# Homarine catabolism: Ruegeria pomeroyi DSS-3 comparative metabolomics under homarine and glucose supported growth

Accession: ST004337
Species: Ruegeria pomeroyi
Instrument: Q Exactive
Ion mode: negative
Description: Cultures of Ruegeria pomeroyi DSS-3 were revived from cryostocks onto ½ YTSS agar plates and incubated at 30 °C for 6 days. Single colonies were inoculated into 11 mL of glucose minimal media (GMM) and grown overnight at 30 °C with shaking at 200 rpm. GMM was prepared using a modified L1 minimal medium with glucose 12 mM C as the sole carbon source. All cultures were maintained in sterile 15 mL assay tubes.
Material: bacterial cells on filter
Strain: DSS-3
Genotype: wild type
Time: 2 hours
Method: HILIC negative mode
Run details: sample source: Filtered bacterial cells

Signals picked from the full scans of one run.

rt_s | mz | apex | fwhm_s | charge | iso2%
363 | 141.0004 | 9.6e4 | 17 | - | -
363 | 165.0773 | 5.2e4 | 10 | - | -
363 | 173.0458 | 4.5e4 | 9 | - | -
363 | 133.0395 | 3.6e4 | 9 | - | -
364 | 95.0681 | 6.7e4 | 18 | - | -
364 | 336.8988 | 3.7e4 | 7 | - | -
365 | 208.9342 | 4.4e4 | 13 | - | -
366 | 61.0254 | 6.8e4 | 7 | - | -
366 | 146.0349 | 4.7e4 | 14 | - | -
367 | 85.0395 | 4.5e4 | 9 | - | -
367 | 84.0271 | 3.5e4 | 16 | - | -
368 | 214.0812 | 1.6e5 | 18 | - | -
368 | 85.9983 | 3.6e4 | 15 | - | -
369 | 78.9177 | 4.3e4 | 32 | - | -
369 | 243.0620 | 4.1e4 | 22 | - | -
370 | 238.1276 | 6.4e4 | 85 | - | -
370 | 95.9830 | 3.7e4 | 10 | - | -
371 | 61.0167 | 1.6e5 | 4 | - | -
372 | 95.9749 | 8.7e4 | 117 | - | -
374 | 174.0776 | 7.8e4 | 9 | - | -
374 | 123.0665 | 7.2e4 | 7 | - | -
374 | 107.0368 | 4.3e4 | 5 | - | -
375 | 77.9683 | 9.9e4 | 126 | - | -
376 | 118.0399 | 3.0e5 | 6 | - | -
376 | 135.0665 | 2.9e5 | 4 | - | -
376 | 66.0085 | 2.9e5 | 4 | - | -
376 | 122.0348 | 2.8e5 | 5 | - | -
376 | 131.0352 | 2.8e5 | 5 | - | -
376 | 175.0617 | 2.6e5 | 4 | - | -
376 | 150.0663 | 2.5e5 | 7 | - | -
376 | 130.0400 | 2.4e5 | 7 | - | -
376 | 124.0505 | 2.4e5 | 5 | - | -
376 | 147.0666 | 2.2e5 | 6 | - | -
376 | 157.0510 | 2.2e5 | 6 | - | -
376 | 186.0777 | 2.1e5 | 6 | - | -
376 | 159.0666 | 1.9e5 | 6 | - | -
376 | 95.0238 | 1.9e5 | 6 | - | -
376 | 111.0187 | 1.7e5 | 6 | - | -
376 | 149.0458 | 1.6e5 | 5 | - | -
376 | 108.0555 | 1.6e5 | 5 | - | -
376 | 99.0187 | 1.5e5 | 11 | - | -
376 | 108.0191 | 1.5e5 | 8 | - | -
376 | 173.0823 | 1.5e5 | 7 | - | -
376 | 97.0394 | 1.5e5 | 5 | - | -
376 | 172.0620 | 1.4e5 | 7 | - | -
376 | 161.0458 | 1.4e5 | 6 | - | -
376 | 189.0774 | 1.3e5 | 7 | - | -
376 | 121.0396 | 1.3e5 | 9 | - | -
376 | 161.0824 | 1.2e5 | 9 | - | -
376 | 198.0777 | 1.1e5 | 7 | - | -
376 | 204.0884 | 9.6e4 | 7 | - | -
376 | 90.0085 | 9.5e4 | 24 | - | -
376 | 190.0727 | 9.4e4 | 7 | - | -
376 | 202.0727 | 9.3e4 | 9 | - | -
376 | 162.0776 | 9.2e4 | 27 | - | -
376 | 185.0823 | 9.1e4 | 9 | - | -
376 | 146.0349 | 9.1e4 | 5 | - | -
376 | 119.0239 | 8.8e4 | 7 | - | -
376 | 160.0616 | 8.7e4 | 5 | - | -
376 | 225.0890 | 8.3e4 | 8 | - | -
376 | 127.0501 | 8.1e4 | 7 | - | -
376 | 184.0619 | 8.1e4 | 10 | - | -
376 | 187.0617 | 7.4e4 | 8 | - | -
376 | 173.0458 | 7.3e4 | 13 | - | -
376 | 200.0936 | 7.2e4 | 22 | - | -
376 | 138.0297 | 6.7e4 | 15 | - | -
376 | 140.0454 | 6.2e4 | 7 | - | -
376 | 150.0298 | 6.2e4 | 4 | - | -
376 | 84.0191 | 6.0e4 | 16 | - | -
376 | 133.0590 | 5.9e4 | 16 | - | -
376 | 104.0241 | 5.6e4 | 11 | - | -
376 | 72.9918 | 4.7e4 | 12 | - | -
376 | 164.0820 | 4.6e4 | 7 | - | -
376 | 126.0297 | 4.2e4 | 20 | - | -
376 | 132.0192 | 4.2e4 | 9 | - | -
378 | 89.0132 | 4.4e4 | 20 | - | -
379 | 117.0909 | 4.6e4 | 41 | - | -
379 | 61.0047 | 3.8e4 | 8 | - | -
379 | 135.9699 | 3.4e4 | 17 | - | -
380 | 157.0112 | 4.7e4 | 10 | - | -
381 | 115.0056 | 5.6e4 | 120 | - | -
381 | 272.8832 | 5.2e4 | 11 | - | -
381 | 80.9156 | 4.7e4 | 22 | - | -
382 | 248.0798 | 5.2e4 | 29 | - | -
382 | 107.0369 | 4.6e4 | 10 | - | -
382 | 258.9211 | 4.2e4 | 22 | - | -
382 | 87.0187 | 3.7e4 | 11 | - | -
383 | 234.9321 | 4.7e4 | 15 | - | -
383 | 188.9387 | 3.7e4 | 17 | - | -
384 | 134.9720 | 4.1e4 | 21 | - | -
384 | 234.9212 | 3.4e4 | 14 | - | -
385 | 226.8615 | 4.4e4 | 82 | - | -
386 | 61.0151 | 5.4e4 | 6 | - | -
388 | 65.9973 | 3.0e5 | 5 | - | -
388 | 86.0235 | 2.8e5 | 29 | - | -
388 | 138.0662 | 1.7e5 | 5 | - | -
388 | 162.0665 | 1.2e5 | 5 | - | -
388 | 76.9868 | 8.3e4 | 9 | - | -
388 | 72.0079 | 6.1e4 | 114 | - | -
388 | 84.0191 | 6.1e4 | 9 | - | -
388 | 116.0341 | 5.8e4 | 18 | - | -
388 | 104.0242 | 5.2e4 | 10 | - | -
388 | 61.0261 | 4.0e4 | 37 | - | -
388 | 190.0728 | 3.8e4 | 8 | - | -
388 | 121.0508 | 2.7e5 | 5 | - | -
388 | 107.0239 | 1.4e5 | 12 | - | -
388 | 114.0185 | 1.1e5 | 14 | - | -
388 | 198.0779 | 8.2e4 | 10 | - | -
388 | 67.0289 | 7.4e4 | 42 | - | -
388 | 116.0243 | 4.7e4 | 7 | - | -
388 | 138.0186 | 4.5e4 | 19 | - | -
388 | 185.0821 | 3.7e4 | 18 | - | -
390 | 146.0238 | 3.6e4 | 16 | - | -
390 | 294.1790 | 3.6e4 | 6 | - | -
391 | 61.0011 | 1.7e5 | 6 | - | -
391 | 206.1624 | 3.5e4 | 6 | - | -
392 | 61.0368 | 3.7e4 | 12 | - | -
394 | 163.0616 | 3.4e5 | 4 | - | -
394 | 122.0348 | 3.2e5 | 4 | - | -
394 | 135.0665 | 3.1e5 | 3 | - | -
394 | 133.0509 | 3.0e5 | 4 | - | -
394 | 148.0506 | 3.0e5 | 5 | - | -
394 | 134.0349 | 2.8e5 | 5 | - | -
394 | 124.0505 | 2.6e5 | 4 | - | -
394 | 66.0085 | 2.5e5 | 5 | - | -
394 | 150.0663 | 2.1e5 | 5 | - | -
394 | 95.0238 | 2.0e5 | 5 | - | -
394 | 147.0666 | 1.8e5 | 6 | - | -
394 | 125.0345 | 1.5e5 | 4 | - | -
394 | 175.0618 | 1.5e5 | 6 | - | -
394 | 108.0555 | 1.5e5 | 5 | - | -
394 | 97.0395 | 1.4e5 | 6 | - | -
394 | 108.0191 | 1.3e5 | 6 | - | -
394 | 149.0458 | 1.2e5 | 5 | - | -
394 | 177.0774 | 1.1e5 | 13 | - | -
394 | 152.0457 | 1.1e5 | 7 | - | -
394 | 161.0459 | 1.1e5 | 12 | - | -
394 | 160.0618 | 9.4e4 | 7 | - | -
394 | 137.0346 | 9.1e4 | 6 | - | -
394 | 164.0456 | 8.6e4 | 6 | - | -
394 | 127.0502 | 8.5e4 | 5 | - | -
394 | 165.0773 | 8.0e4 | 16 | - | -
394 | 72.9918 | 7.8e4 | 17 | - | -
394 | 187.0616 | 7.1e4 | 8 | - | -
394 | 112.0141 | 7.0e4 | 10 | - | -
394 | 150.0299 | 6.9e4 | 19 | - | -
394 | 216.0885 | 6.5e4 | 6 | - | -
394 | 85.0394 | 5.9e4 | 17 | - | -
394 | 123.0188 | 5.9e4 | 15 | - | -
394 | 133.0396 | 5.8e4 | 4 | - | -
394 | 135.0301 | 5.2e4 | 26 | - | -
394 | 135.0553 | 5.1e4 | 12 | - | -
394 | 123.0665 | 5.1e4 | 21 | - | -
394 | 87.0188 | 4.8e4 | 7 | - | -
394 | 138.0298 | 4.6e4 | 31 | - | -
394 | 103.0388 | 4.6e4 | 15 | - | -
394 | 112.0392 | 4.4e4 | 10 | - | -
395 | 131.0353 | 1.9e5 | 5 | - | -
395 | 159.0667 | 1.3e5 | 5 | - | -
395 | 61.0161 | 8.0e4 | 7 | - | -
395 | 160.0507 | 5.5e4 | 5 | - | -
395 | 89.0132 | 3.6e4 | 8 | - | -
396 | 76.9868 | 4.6e4 | 16 | - | -
396 | 115.0024 | 3.7e4 | 16 | - | -
398 | 61.0169 | 1.1e5 | 7 | - | -
398 | 61.0268 | 4.3e4 | 13 | - | -
399 | 228.0697 | 3.4e4 | 8 | - | -
400 | 157.0114 | 3.7e4 | 9 | - | -
402 | 195.9053 | 4.5e4 | 26 | - | -
402 | 80.9156 | 4.3e4 | 47 | - | -
403 | 129.0545 | 3.6e4 | 66 | - | -
404 | 100.9843 | 9.8e4 | 39 | - | -
405 | 184.0621 | 4.7e4 | 15 | - | -
405 | 164.0819 | 3.4e4 | 9 | - | -
406 | 84.0191 | 4.2e4 | 14 | - | -
406 | 71.0126 | 4.1e4 | 15 | - | -
406 | 172.0620 | 4.0e4 | 20 | - | -
407 | 108.0555 | 7.6e4 | 12 | - | -
407 | 202.0727 | 4.5e4 | 9 | - | -
408 | 300.9040 | 4.3e4 | 12 | - | -
409 | 121.0396 | 4.9e4 | 18 | - | -
410 | 171.1017 | 3.4e4 | 11 | - | -
411 | 311.9016 | 3.7e4 | 20 | - | -
412 | 135.0553 | 4.0e4 | 36 | - | -
413 | 87.0188 | 3.6e4 | 17 | - | -
414 | 325.1842 | 4.1e4 | 28 | - | -
415 | 61.0166 | 9.3e4 | 10 | - | -
415 | 133.0396 | 4.5e4 | 23 | - | -
415 | 160.0507 | 3.6e4 | 10 | - | -
418 | 272.8832 | 4.2e4 | 31 | - | -
419 | 161.0823 | 3.7e4 | 23 | - | -
419 | 117.0182 | 3.5e4 | 17 | - | -
420 | 258.9211 | 3.6e4 | 53 | - | -
421 | 208.9341 | 4.8e4 | 69 | - | -
421 | 248.0799 | 4.6e4 | 14 | - | -
421 | 206.0464 | 4.5e4 | 58 | - | -
422 | 72.9918 | 5.0e4 | 10 | - | -
422 | 150.0298 | 4.6e4 | 12 | - | -
422 | 234.9213 | 4.2e4 | 26 | - | -
423 | 185.0823 | 3.4e4 | 12 | - | -
